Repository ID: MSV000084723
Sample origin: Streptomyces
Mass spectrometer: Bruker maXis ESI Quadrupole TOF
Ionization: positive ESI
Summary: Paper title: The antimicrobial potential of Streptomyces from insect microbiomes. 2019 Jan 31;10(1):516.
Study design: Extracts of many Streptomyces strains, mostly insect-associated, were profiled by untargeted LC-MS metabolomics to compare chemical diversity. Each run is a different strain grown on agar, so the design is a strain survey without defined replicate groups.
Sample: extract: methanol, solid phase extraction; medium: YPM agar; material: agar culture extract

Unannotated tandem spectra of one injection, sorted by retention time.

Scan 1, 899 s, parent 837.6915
# minor (below 10%)
179.002 180.005 200.954 226.952 786.690 787.694 797.694
# moderate (10-40%)
783.687 784.691 785.691
# major (above 40% of base peak)
837.696

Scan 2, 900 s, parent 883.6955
# minor (below 10%)
200.955 237.080 436.291 529.433 772.665 774.672 783.687 810.661
# major (above 40% of base peak)
881.703 883.700

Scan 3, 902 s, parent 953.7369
# minor (below 10%)
158.966 200.953 237.080 277.147 297.297 311.314 315.308 431.279 445.332 529.426 530.435 531.434 951.836
# major (above 40% of base peak)
953.744

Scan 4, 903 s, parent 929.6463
# minor (below 10%)
158.965 193.054 203.128 213.204 226.951 277.146 297.298 381.389 407.190 529.428 925.711 926.720 927.715
# major (above 40% of base peak)
929.652

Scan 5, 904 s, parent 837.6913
# minor (below 10%)
179.002 226.951 263.095 785.782 786.690 787.690
# moderate (10-40%)
783.688 784.690 785.691
# major (above 40% of base peak)
837.696

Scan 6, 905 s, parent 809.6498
# minor (below 10%)
179.003 180.002 445.334 446.334 697.618 698.612 772.672
# moderate (10-40%)
193.053 238.081 239.077 769.672 770.675 771.675
# major (above 40% of base peak)
237.079

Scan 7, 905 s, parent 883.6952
# minor (below 10%)
200.953 520.390 772.676 783.692
# major (above 40% of base peak)
881.703 883.702

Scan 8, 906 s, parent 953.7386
# minor (below 10%)
179.003 193.054 200.953 237.078 263.094 297.297 311.313 529.432 530.429 531.428 614.853 882.694 949.727
# major (above 40% of base peak)
953.744

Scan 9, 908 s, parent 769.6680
# minor (below 10%)
180.982 181.001 196.994 265.073 418.269 431.279
# moderate (10-40%)
164.987 180.003 194.997 249.081 263.095 417.265
# major (above 40% of base peak)
179.003 769.672

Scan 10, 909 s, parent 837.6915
# minor (below 10%)
179.002 200.952 531.405 786.689 787.689 788.686
# moderate (10-40%)
783.687 784.690 785.691
# major (above 40% of base peak)
837.696

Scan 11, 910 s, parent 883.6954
# minor (below 10%)
200.953 237.079 519.385 530.431 771.671 772.673 783.686
# major (above 40% of base peak)
881.703 883.700

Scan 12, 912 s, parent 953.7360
# minor (below 10%)
179.001 200.953 226.953 267.034 277.148 297.297 298.300 311.312 312.319 445.332 529.424 530.430 697.617
# major (above 40% of base peak)
953.744

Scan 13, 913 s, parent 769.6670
# minor (below 10%)
180.983 281.103 418.270 431.283 435.276
# moderate (10-40%)
164.987 180.002 181.000 194.997 249.079 263.095 417.267
# major (above 40% of base peak)
179.003 769.673

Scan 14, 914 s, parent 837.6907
# minor (below 10%)
179.001 431.278 531.409 783.809 786.690 787.686
# moderate (10-40%)
783.689 784.690 785.691
# major (above 40% of base peak)
837.696

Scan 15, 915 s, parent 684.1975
# minor (below 10%)
356.070 430.088
# moderate (10-40%)
147.068 207.033 221.085 266.999 281.051 342.018 343.015 355.069 359.027 400.983 429.087
# major (above 40% of base peak)
341.017

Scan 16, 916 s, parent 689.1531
# minor (below 10%)
147.068 207.034 216.942 221.085 266.999 281.050 355.070 356.069 357.067 429.087
# moderate (10-40%)
341.018 342.018 343.015
# major (above 40% of base peak)
689.157

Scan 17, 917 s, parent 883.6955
# minor (below 10%)
200.953 226.954 771.669 772.670 810.671 880.715
# major (above 40% of base peak)
881.705 883.701

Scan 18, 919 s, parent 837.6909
# minor (below 10%)
179.002 786.690 787.696
# moderate (10-40%)
783.690 784.692 785.690
# major (above 40% of base peak)
837.696

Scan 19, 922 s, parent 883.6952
# minor (below 10%)
179.002 193.053 200.953 226.952 237.079 336.926 410.892 771.670 772.673 783.687 811.661
# major (above 40% of base peak)
881.704 883.700

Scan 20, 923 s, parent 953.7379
# minor (below 10%)
179.002 193.056 226.952 263.094 277.145 297.297 298.298 311.312 431.285 529.426 530.428 697.617 770.677
# major (above 40% of base peak)
953.744

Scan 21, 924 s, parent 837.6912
# minor (below 10%)
179.003 200.953 783.789 786.690 787.690
# moderate (10-40%)
783.689 784.690 785.690
# major (above 40% of base peak)
837.696

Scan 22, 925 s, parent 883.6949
# minor (below 10%)
200.952 226.952 771.675 772.675 783.686
# major (above 40% of base peak)
881.703 883.700

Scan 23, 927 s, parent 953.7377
# minor (below 10%)
179.003 193.053 226.952 249.077 267.037 297.298 298.304 445.333 478.879 529.424 530.428 601.487 951.864
# major (above 40% of base peak)
953.743

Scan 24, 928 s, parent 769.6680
# minor (below 10%)
180.982 264.095 418.269 435.279
# moderate (10-40%)
164.987 180.002 180.999 194.997 249.079 263.095 417.266 431.284
# major (above 40% of base peak)
179.003 769.672

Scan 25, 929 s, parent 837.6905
# minor (below 10%)
179.003 200.953 786.691 787.687 797.701
# moderate (10-40%)
783.688 784.691 785.692
# major (above 40% of base peak)
837.696

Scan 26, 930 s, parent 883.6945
# minor (below 10%)
158.965 200.952 226.952 771.667 772.677 783.690
# major (above 40% of base peak)
881.704 883.701
